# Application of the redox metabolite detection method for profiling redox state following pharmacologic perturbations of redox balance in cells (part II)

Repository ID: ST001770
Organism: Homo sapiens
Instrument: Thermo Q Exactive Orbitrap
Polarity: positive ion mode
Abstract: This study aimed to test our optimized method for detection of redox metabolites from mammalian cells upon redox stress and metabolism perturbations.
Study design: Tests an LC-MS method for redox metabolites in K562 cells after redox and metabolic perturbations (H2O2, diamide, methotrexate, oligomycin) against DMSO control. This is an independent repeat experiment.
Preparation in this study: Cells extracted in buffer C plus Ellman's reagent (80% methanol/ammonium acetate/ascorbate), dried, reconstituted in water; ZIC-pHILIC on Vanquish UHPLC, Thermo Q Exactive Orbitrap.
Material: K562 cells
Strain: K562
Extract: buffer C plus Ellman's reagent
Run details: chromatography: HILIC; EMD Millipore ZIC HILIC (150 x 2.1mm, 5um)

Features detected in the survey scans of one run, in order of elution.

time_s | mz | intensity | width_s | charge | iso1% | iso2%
980 | 154.086 | 5.5e4 | 252 | - | - | -
989 | 270.148 | 6.2e4 | 37 | - | - | -
996 | 537.165 | 6.5e4 | 258 | - | - | -
998 | 710.363 | 6.3e4 | 31 | - | - | -
1000 | 621.568 | 9.5e4 | 20 | - | - | -
1002 | 297.959 | 7.3e4 | 201 | - | - | -
1009 | 179.990 | 6.2e4 | 199 | - | - | -
1011 | 714.726 | 4.9e4 | 28 | - | - | -
1018 | 709.790 | 1.3e5 | 9 | - | - | -
1022 | 158.165 | 7.0e5 | 158 | 1 | 10 | -
1026 | 621.317 | 6.0e4 | 33 | - | - | -
1028 | 710.362 | 5.1e4 | 18 | - | - | -
1033 | 621.442 | 8.1e4 | 22 | - | - | -
1033 | 174.001 | 5.0e4 | 107 | - | - | -
1033 | 266.966 | 5.0e4 | 39 | - | - | -
1033 | 219.971 | 5.0e4 | 96 | - | - | -
1037 | 212.105 | 5.6e4 | 20 | - | - | -
1039 | 221.017 | 5.7e4 | 171 | - | - | -
1042 | 709.933 | 1.3e5 | 22 | - | - | -
1042 | 198.001 | 1.2e5 | 217 | - | - | -
1042 | 304.247 | 7.5e4 | 278 | - | - | -
1042 | 139.018 | 7.0e4 | 81 | - | - | -
1042 | 274.944 | 6.8e4 | 191 | - | - | -
1042 | 233.967 | 6.4e4 | 166 | - | - | -
1042 | 172.133 | 5.7e4 | 263 | - | - | -
1046 | 376.891 | 5.7e4 | 223 | - | - | -
1048 | 171.099 | 5.2e4 | 31 | - | - | -
1050 | 120.023 | 7.1e4 | 173 | - | - | -
1057 | 458.689 | 1.2e5 | 74 | 2 | 41 | -
1063 | 149.117 | 4.8e4 | 232 | - | - | -
1066 | 157.133 | 5.7e4 | 236 | - | - | -
1066 | 709.790 | 4.8e4 | 13 | - | - | -
1072 | 197.017 | 1.2e5 | 182 | - | - | -
1072 | 362.897 | 6.8e4 | 88 | - | - | -
1072 | 172.097 | 4.8e4 | 94 | - | - | -
1074 | 151.112 | 7.7e4 | 252 | - | - | -
1074 | 219.971 | 4.9e4 | 61 | - | - | -
1077 | 165.087 | 5.9e4 | 39 | - | - | -
1077 | 141.091 | 5.7e4 | 243 | - | - | -
1079 | 372.065 | 5.1e4 | 123 | - | - | -
